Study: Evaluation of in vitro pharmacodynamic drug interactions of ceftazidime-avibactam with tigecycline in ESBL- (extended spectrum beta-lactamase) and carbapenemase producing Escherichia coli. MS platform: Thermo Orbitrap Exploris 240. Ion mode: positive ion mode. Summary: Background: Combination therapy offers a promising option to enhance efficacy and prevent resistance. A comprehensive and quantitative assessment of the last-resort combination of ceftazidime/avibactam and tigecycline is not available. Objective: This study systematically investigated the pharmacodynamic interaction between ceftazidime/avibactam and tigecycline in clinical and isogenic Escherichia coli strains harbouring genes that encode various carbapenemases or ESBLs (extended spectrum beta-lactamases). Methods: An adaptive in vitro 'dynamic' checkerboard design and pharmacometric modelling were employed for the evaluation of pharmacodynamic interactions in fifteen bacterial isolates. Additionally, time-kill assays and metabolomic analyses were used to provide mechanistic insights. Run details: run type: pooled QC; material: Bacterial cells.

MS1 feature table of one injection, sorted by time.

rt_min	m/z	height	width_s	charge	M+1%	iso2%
8.48	435.2710	8.7e5	9	1	26	-
8.48	247.1082	8.6e5	5	-	-	-
8.48	319.1713	6.3e5	5	-	-	-
8.48	352.1534	5.4e5	6	1	17	-
8.48	381.1119	5.4e5	5	-	-	-
8.49	297.1894	1.0e6	7	-	-	-
8.49	331.0850	8.1e5	6	1	9	-
8.51	261.0456	8.5e5	5	-	-	-
8.51	291.0924	7.9e5	6	1	11	-
8.52	72.0806	4.5e6	6	-	-	-
8.52	379.1950	2.2e6	6	1	17	-
8.52	219.0714	9.3e5	6	-	-	-
8.52	320.1189	8.8e5	11	1	15	-
8.52	142.9384	7.8e5	18	-	-	-
8.52	401.1768	7.8e5	7	1	17	-
8.54	298.1370	3.1e6	8	1	13	-
8.54	173.1283	1.0e6	7	1	10	-
8.54	194.1021	8.1e5	8	-	-	-
8.55	276.1551	3.6e6	6	1	13	-
8.55	403.1755	1.2e6	7	1	16	-
8.55	400.2076	5.8e5	5	-	-	-
8.55	364.1976	5.7e5	9	-	-	-
8.57	166.0861	5.9e6	9	-	-	-
8.57	187.1075	2.5e6	5	-	-	-
8.57	201.1232	1.2e6	12	-	-	-
8.57	351.1661	7.8e5	7	1	16	-
8.59	242.1861	7.3e5	40	1	18	-
8.60	150.0581	4.1e6	15	-	-	-
8.60	133.1051	8.3e5	33	-	-	-
8.62	70.0650	6.3e6	14	1	5	-
8.62	289.0904	1.3e6	11	1	11	-
8.62	458.3332	1.1e6	8	1	25	-
8.62	317.1816	7.9e5	7	1	18	-
8.62	241.1157	7.2e5	5	-	-	-
8.62	221.0031	6.2e5	7	-	-	-
8.63	86.0963	6.5e6	39	1	5	-
8.63	220.1371	2.3e6	6	1	6	-
8.63	325.1478	7.6e5	5	-	-	-
8.63	436.1799	6.7e5	9	1	18	-
8.63	703.3372	5.6e5	7	-	-	-
8.63	610.3185	5.6e5	15	-	-	-
8.63	457.2400	5.4e5	8	-	-	-
8.65	175.1075	4.9e6	4	-	-	-
8.65	283.1261	2.6e6	10	-	-	-
8.65	317.1104	1.5e6	6	1	13	-
8.65	133.0316	9.7e5	35	-	-	-
8.65	244.1371	9.0e5	10	-	-	-
8.65	681.3554	5.6e5	10	1	30	-
8.66	72.0806	5.6e6	8	-	-	-
8.66	188.1049	5.8e5	6	-	-	-
8.66	308.1271	5.8e5	6	-	-	-
8.66	130.0861	5.6e5	32	-	-	-
8.68	277.1179	7.2e5	5	-	-	-
8.68	227.6548	6.0e5	24	-	-	-
8.69	166.0861	5.8e6	8	1	12	-
8.69	132.0653	2.1e6	4	-	-	-
8.69	445.2289	8.8e5	16	-	-	-
8.71	401.2868	4.3e6	11	1	20	-
8.71	245.1858	1.6e6	33	-	-	-
8.71	269.1681	1.3e6	13	-	-	-
8.72	459.2557	9.8e5	16	1	20	-
8.72	233.1494	6.4e5	104	-	-	-
8.72	269.1756	5.4e5	13	1	26	-
8.74	296.1353	5.8e5	6	-	-	-
8.75	237.0902	5.9e6	9	1	10	5
8.75	110.0704	7.5e5	11	-	-	-
8.75	447.2444	7.3e5	6	-	-	-
8.75	259.0721	6.0e5	6	-	-	-
8.77	150.0582	4.4e6	5	-	-	-
8.77	270.1578	2.4e6	11	-	-	-
8.77	132.0766	1.5e6	3	-	-	-
8.77	226.1548	8.0e5	50	-	-	-
8.77	223.1551	6.5e5	13	-	-	-
8.79	72.0806	5.8e6	8	-	-	-
8.79	364.1613	2.1e6	9	1	19	-
8.79	391.2368	6.1e5	11	-	-	-
8.80	268.1267	1.1e6	7	1	16	-
8.80	100.0756	6.3e5	33	-	-	-
8.82	166.0861	6.2e6	5	-	-	-
8.82	260.1603	3.6e6	6	1	11	-
8.82	332.1813	2.4e6	6	1	20	-
8.82	276.1372	1.3e6	11	1	10	-
8.82	354.1632	1.2e6	6	1	14	-
8.82	282.1421	9.3e5	7	-	-	-
8.82	346.1969	8.0e5	8	1	22	-
8.82	246.1445	7.8e5	14	-	-	-
8.83	366.1630	2.7e6	5	1	17	-
8.83	216.1341	1.0e6	8	-	-	-
8.83	86.0599	9.7e5	7	-	-	-
8.83	145.0970	8.7e5	6	-	-	-
8.83	424.2075	6.7e5	5	1	23	-
8.83	232.1735	6.1e5	40	-	-	-
8.83	651.3564	5.5e5	13	-	-	-
8.85	150.0581	4.1e6	12	-	-	-
8.86	70.0650	6.3e6	9	-	-	-
8.86	72.0806	6.1e6	16	1	5	-
8.86	393.1800	3.2e6	9	1	17	5
8.86	269.1106	1.7e6	12	1	13	-
8.86	197.0895	1.6e6	7	-	-	-
8.86	431.2497	6.5e5	14	1	25	-
8.88	275.2074	4.2e6	35	1	16	-
8.88	414.1980	3.7e6	6	1	17	-
8.88	415.1619	1.5e6	10	1	22	-
8.88	120.0806	1.5e6	35	1	12	-
8.88	339.1659	1.4e6	21	1	21	-
8.88	192.0865	1.4e6	7	-	-	-
8.88	285.1667	1.3e6	7	1	20	-
8.88	558.2874	6.5e5	11	-	-	-
8.88	507.2553	5.9e5	8	-	-	-
8.88	112.0755	5.3e5	6	-	-	-
8.89	227.1000	3.4e6	7	1	8	-
8.89	159.1126	1.7e6	7	1	8	-
8.89	272.1602	1.0e6	8	-	-	-
8.89	281.1128	9.9e5	10	-	-	-
8.89	245.1375	8.5e5	6	-	-	-
8.89	410.1917	8.4e5	12	1	31	-
8.91	253.1181	4.6e6	6	1	15	-
8.91	317.1816	9.6e5	9	-	-	-
8.91	94.0619	8.5e5	9	-	-	-
8.91	541.3449	7.7e5	7	1	27	-
8.91	261.1336	6.9e5	5	-	-	-
8.91	90.0564	6.0e5	4	-	-	-
8.92	261.1532	8.7e5	6	-	-	-
8.92	261.1370	5.5e5	6	-	-	-
8.94	521.2811	2.6e6	6	-	-	-
8.94	592.3179	7.3e5	4	-	-	-
8.95	251.1407	4.3e6	13	1	10	-
8.95	559.3804	2.6e6	10	1	30	-
8.95	176.0915	1.7e6	6	-	-	-
8.95	373.2805	1.5e6	17	-	-	-
8.95	511.2369	1.4e6	6	1	18	-
8.95	354.1631	1.2e6	5	-	-	-
8.95	250.1443	9.0e5	13	-	-	-
8.95	299.1001	8.9e5	6	-	-	-
8.95	329.1815	6.6e5	11	-	-	-
8.95	426.2456	6.0e5	17	-	-	-
8.95	603.2547	5.4e5	6	-	-	-
8.97	488.2862	2.8e6	16	1	28	-
8.97	74.0599	2.4e6	4	-	-	-
8.97	289.1867	1.0e6	13	-	-	-
8.97	360.2618	9.7e5	14	-	-	-
8.99	122.0448	1.7e6	10	-	-	-
8.99	519.2289	1.1e6	5	-	-	-
8.99	370.1583	6.2e5	11	-	-	-
9.00	122.0627	5.2e6	6	-	-	-
9.00	122.0981	3.3e6	4	-	-	-
9.00	122.1159	1.3e6	6	-	-	-
9.00	348.1761	1.3e6	11	-	-	-
9.00	393.2492	9.6e5	24	-	-	-
9.00	465.2062	8.7e5	9	-	-	-
9.00	122.0937	7.2e5	11	-	-	-
9.00	359.2787	6.8e5	8	-	-	-
9.02	443.2243	1.5e6	11	1	28	-
9.02	261.0901	1.1e6	7	-	-	-
9.02	291.0972	8.4e5	7	-	-	-
9.02	228.1704	7.5e5	52	-	-	-
9.02	717.5215	7.3e5	8	-	-	-
9.02	302.1818	7.2e5	6	-	-	-
9.02	148.0774	7.1e5	19	-	-	-
9.02	341.1220	6.2e5	11	-	-	-
9.02	403.2286	5.4e5	6	-	-	-
9.03	228.4173	1.5e6	7	-	-	-
9.03	69.0333	7.9e5	9	-	-	-
9.03	105.0675	6.3e5	9	-	-	-
9.05	123.0779	6.2e6	11	-	-	-
9.05	521.2810	5.3e6	5	1	19	-
9.05	489.2549	4.6e6	6	1	24	-
9.05	72.0806	1.9e6	5	-	-	-
9.05	334.1394	1.8e6	9	-	-	-
9.05	386.1917	1.5e6	11	-	-	-
9.05	148.0602	1.4e6	4	-	-	-
9.05	543.2627	1.2e6	5	-	-	-
9.05	442.2291	7.6e5	10	-	-	-
9.05	673.4234	6.3e5	7	-	-	-
9.05	401.2032	5.5e5	9	-	-	-
9.06	122.0996	5.1e6	6	-	-	-
9.06	622.3285	8.8e5	6	-	-	-
9.06	305.1080	8.2e5	6	-	-	-
9.06	436.2396	7.5e5	7	-	-	-
9.06	122.0666	7.1e5	9	-	-	-
9.06	477.2548	5.7e5	14	-	-	-
9.06	148.0966	5.6e5	18	-	-	-
9.08	122.0630	4.4e6	4	-	-	-
9.08	575.3028	2.5e6	6	-	-	-
9.08	337.1478	2.4e6	15	1	19	-
9.08	308.1237	1.9e6	10	-	-	-
9.08	122.0919	1.4e6	6	-	-	-
9.08	87.0439	1.1e6	9	-	-	-
9.08	104.0730	7.7e5	8	-	-	-
9.08	164.0293	7.1e5	11	-	-	-
9.08	367.1585	5.7e5	15	-	-	-
9.09	122.0888	1.8e6	11	-	-	-
9.09	336.1914	1.7e6	8	-	-	-
9.09	384.1736	1.6e6	13	-	-	-
9.09	263.1387	1.3e6	37	-	-	-
9.09	421.2552	1.2e6	12	-	-	-
9.09	228.4187	9.5e5	4	-	-	-
9.09	410.2029	6.1e5	8	-	-	-
9.09	381.1740	5.9e5	14	-	-	-
9.09	193.1313	5.8e5	14	-	-	-
9.11	244.1289	1.6e6	7	-	-	-
9.11	531.2766	1.2e6	6	-	-	-
9.11	712.3612	7.2e5	5	-	-	-
9.12	72.0806	3.8e6	5	-	-	-
9.12	218.1151	8.6e5	5	-	-	-
9.12	596.3025	8.1e5	14	-	-	-
9.12	505.2318	7.7e5	17	-	-	-
9.12	70.0637	5.9e5	6	-	-	-
9.14	132.0653	2.9e6	4	-	-	-
9.14	301.1503	2.4e6	9	1	14	-
9.14	414.1979	2.0e6	8	1	21	-
9.14	283.1397	1.9e6	8	1	9	-
9.14	359.1922	1.5e6	12	-	-	-
9.14	473.2348	1.5e6	8	1	23	-
9.14	332.3308	1.5e6	150	1	30	-
9.14	556.2718	8.3e5	7	1	31	-
9.16	287.1033	9.4e5	14	-	-	-
9.16	184.0714	8.5e5	6	-	-	-
9.16	738.3769	5.9e5	11	1	36	-
9.16	428.2137	5.7e5	11	-	-	-
9.17	424.2074	2.5e6	6	1	26	-
9.19	368.2289	2.3e6	11	1	22	-
9.19	217.1291	2.0e6	11	-	-	-
9.20	86.0963	5.7e6	20	1	6	-
9.20	521.2811	4.2e6	5	1	21	-
9.20	134.0810	2.2e6	10	-	-	-
9.20	332.1813	1.8e6	7	1	18	-
9.20	86.0599	1.0e6	12	-	-	-
9.20	306.1656	1.0e6	8	-	-	-
9.20	262.1412	9.2e5	5	-	-	-
9.20	543.2634	8.9e5	5	-	-	-
9.20	622.3284	8.6e5	5	1	22	-
9.22	72.0806	3.9e6	13	-	-	-
9.22	159.0762	5.6e5	10	-	-	-
9.23	237.0901	8.1e5	11	-	-	-
9.25	357.1766	4.3e6	11	1	19	-
9.25	475.2393	3.1e6	12	1	22	-
9.25	322.1428	2.7e6	13	1	15	-
9.25	176.1028	1.4e6	13	-	-	-
9.26	283.1275	4.3e6	10	1	16	-
9.26	589.3659	2.9e6	11	1	25	6
9.26	318.1656	1.7e6	15	-	-	-
9.28	502.3342	4.5e6	9	1	24	6
9.28	150.0581	4.0e6	14	-	-	-
9.28	334.1395	1.9e6	6	1	17	-
9.28	146.0810	9.8e5	23	-	-	-
9.28	345.1878	9.5e5	7	-	-	-
9.28	349.1503	8.8e5	7	-	-	-
9.28	271.1511	7.2e5	7	-	-	-
9.28	455.2244	6.7e5	7	1	28	-
9.29	239.1024	2.6e6	6	1	9	-
9.31	403.1755	2.6e6	7	1	21	-
9.31	398.2395	7.9e5	18	-	-	-
9.31	287.1169	6.2e5	10	-	-	-
9.32	386.1919	1.4e6	10	1	21	33
9.32	383.2034	9.7e5	12	1	22	-
9.35	388.1510	2.6e6	10	1	16	-
9.35	460.3125	9.8e5	23	-	-	-
9.37	182.0922	4.7e6	13	1	11	-
9.37	199.1076	1.7e6	10	1	12	-
9.37	444.3176	1.6e6	9	1	27	-
9.37	487.2505	1.0e6	11	1	26	-
9.37	724.3727	1.0e6	8	1	36	-
9.37	581.2954	8.5e5	7	1	43	-
9.37	269.1104	5.8e5	6	-	-	-
9.39	166.0861	6.3e6	16	-	-	-
9.39	122.0838	1.3e6	14	-	-	-
9.39	685.3505	6.3e5	9	1	40	-
9.42	70.0650	6.2e6	29	-	-	-
9.42	386.2031	1.7e6	8	1	17	-
9.42	249.0980	1.3e6	9	1	12	-
9.42	289.0903	9.6e5	8	-	-	-
9.42	482.2350	6.6e5	8	-	-	-
9.43	265.1293	2.4e6	11	1	14	-
9.43	149.0265	1.1e6	13	-	-	-
9.43	188.0350	6.8e5	10	-	-	-
9.43	408.1850	6.7e5	7	-	-	-
9.45	303.1448	1.2e6	7	-	-	-
9.45	287.1478	1.0e6	7	-	-	-
9.45	456.3177	8.5e5	14	-	-	-
9.45	74.0235	8.2e5	9	-	-	-
9.45	198.1235	7.6e5	11	-	-	-
9.45	75.0262	6.7e5	8	-	-	-
9.46	72.0806	3.8e6	14	-	-	-
9.46	393.2493	3.3e6	9	1	27	-
9.46	467.2608	1.2e6	8	1	26	-
9.48	150.0582	4.1e6	6	-	-	-
9.48	325.1503	8.2e5	16	1	18	-
9.49	174.0952	5.7e6	5	1	3	-
9.49	279.1449	5.1e6	10	1	14	-
9.49	304.1500	1.9e6	8	1	13	-
9.49	476.2822	7.3e5	7	1	30	-
9.51	345.1766	2.9e6	7	1	15	-
9.51	440.2249	1.9e6	7	1	17	23
9.51	487.2394	9.3e5	11	1	19	-
9.52	183.1126	1.3e6	6	-	-	-
9.52	269.1105	6.6e5	6	-	-	-
9.54	222.0759	7.9e5	6	-	-	-
9.54	375.1694	5.9e5	9	-	-	-
9.56	261.0902	5.4e6	6	1	11	4
9.56	431.2133	1.7e6	17	-	-	-
9.56	368.1925	7.8e5	8	-	-	-
9.57	166.0861	5.9e6	5	-	-	-
9.57	86.0963	5.3e6	16	-	-	-
9.57	449.2140	3.1e6	6	1	31	-
9.57	553.8008	1.8e6	25	-	-	-
9.57	506.2968	1.0e6	18	1	32	-
9.57	642.3081	1.0e6	9	1	23	-
9.57	315.1772	8.1e5	8	1	13	-
9.59	244.1290	5.4e6	9	1	12	-
9.59	465.2009	4.1e6	9	1	18	5
9.59	558.2875	2.8e6	9	1	23	7
9.59	189.1232	2.4e6	35	1	11	-
9.59	373.2555	2.3e6	12	1	26	-
9.59	495.2556	1.1e6	12	1	22	-
9.59	487.2029	9.5e5	9	1	19	-
9.59	315.0676	6.9e5	6	-	-	-
9.59	276.1551	6.2e5	9	-	-	-
9.60	180.0865	2.0e6	6	1	6	-
9.60	362.1919	1.3e6	10	1	18	-
9.60	459.2446	8.5e5	10	-	-	-
9.62	150.0582	3.9e6	13	-	-	-
9.62	302.1820	1.8e6	9	1	14	-
9.62	303.1297	9.4e5	9	-	-	-
9.63	120.0654	6.4e6	8	-	-	-
9.63	543.2767	9.2e5	10	-	-	-
9.63	354.0786	5.8e5	6	-	-	-
9.63	253.0930	5.7e5	9	-	-	-
9.65	244.1654	1.8e6	14	-	-	-
9.65	265.0851	1.3e6	7	1	20	-
9.65	304.2995	8.8e5	150	-	-	-
9.65	721.3139	7.3e5	9	1	44	-
9.65	104.0527	6.3e5	44	-	-	-
9.65	387.1873	5.6e5	9	-	-	-
9.66	736.3613	2.9e6	16	1	37	10
9.66	301.0826	1.0e6	11	1	18	-
9.66	133.1051	8.0e5	110	-	-	-
9.66	380.1483	5.8e5	9	1	16	-
9.68	72.0806	5.0e6	49	-	-	-
9.68	416.2138	1.2e6	11	1	22	-
9.68	488.2347	1.1e6	7	1	31	-
9.68	656.3238	8.0e5	9	1	42	-
9.68	408.1797	6.1e5	8	1	21	-
9.68	403.2187	5.7e5	8	-	-	-
9.69	239.1025	2.7e6	7	1	16	-
9.69	355.1974	2.4e6	12	1	20	-
9.69	289.1504	9.8e5	9	-	-	-
9.72	501.3139	1.0e6	8	1	23	-
9.72	416.2863	5.9e5	11	-	-	-
9.72	272.1715	5.9e5	7	-	-	-
9.72	227.1389	5.8e5	16	1	18	-
9.74	76.0392	5.7e6	6	-	-	-
9.74	318.1657	3.4e6	16	1	13	-
9.74	342.1657	7.6e5	8	1	18	-
9.74	575.3027	7.4e5	7	1	32	-
9.74	704.3932	5.5e5	7	1	50	-
9.76	203.1137	1.9e6	7	-	-	-
9.76	340.1872	1.8e6	7	1	14	-
9.76	267.1086	1.5e6	7	-	-	-
9.76	241.1182	1.2e6	7	-	-	-
9.76	259.1421	1.1e6	7	-	-	-
9.76	387.2865	6.5e5	8	-	-	-
9.76	155.0926	6.0e5	7	-	-	-
9.77	287.1711	4.6e6	11	1	13	-
9.77	511.2505	3.4e6	37	1	28	4
9.77	328.1977	1.9e6	7	1	16	-
9.77	206.1022	1.4e6	8	-	-	-
9.77	430.1930	7.7e5	7	1	20	-
9.77	560.3033	6.8e5	5	-	-	-
9.77	269.1482	5.4e5	12	-	-	-
9.79	331.1722	1.7e6	7	1	22	-
9.79	554.3028	1.3e6	7	-	-	-
9.79	243.1450	8.4e5	16	-	-	-
9.80	120.0654	5.3e6	13	-	-	-
9.80	357.1878	2.4e6	7	1	14	-
9.80	192.0865	1.7e6	22	-	-	-
9.80	388.2681	1.3e6	12	-	-	-
9.80	427.1820	1.0e6	7	-	-	-
9.80	301.1504	8.5e5	7	-	-	-
9.80	311.1347	8.4e5	7	-	-	-
9.80	269.1508	7.5e5	8	-	-	-
9.80	630.3083	5.9e5	7	-	-	-
9.80	193.6300	5.8e5	8	-	-	-
9.82	288.2028	3.4e6	9	1	12	-
9.82	303.1660	1.9e6	9	1	12	-
9.82	626.3132	1.5e6	16	-	-	-
9.82	536.3186	1.4e6	10	1	25	-
9.82	274.1396	1.2e6	10	1	13	-
9.82	404.1926	6.0e5	10	-	-	-
9.83	166.0861	6.1e6	26	-	-	-
9.83	70.0650	5.4e6	65	-	-	-
9.83	246.1447	2.7e6	10	1	10	-
9.83	203.1025	2.3e6	9	1	11	-
9.83	598.3187	9.4e5	12	1	37	-
9.85	304.1500	1.4e6	8	1	12	-
9.86	465.2009	2.9e6	8	-	-	-
9.86	186.1236	2.4e6	6	-	-	-
9.86	617.3608	7.8e5	9	1	30	-
9.86	129.0657	6.5e5	7	-	-	-
9.86	486.2554	5.5e5	11	-	-	-
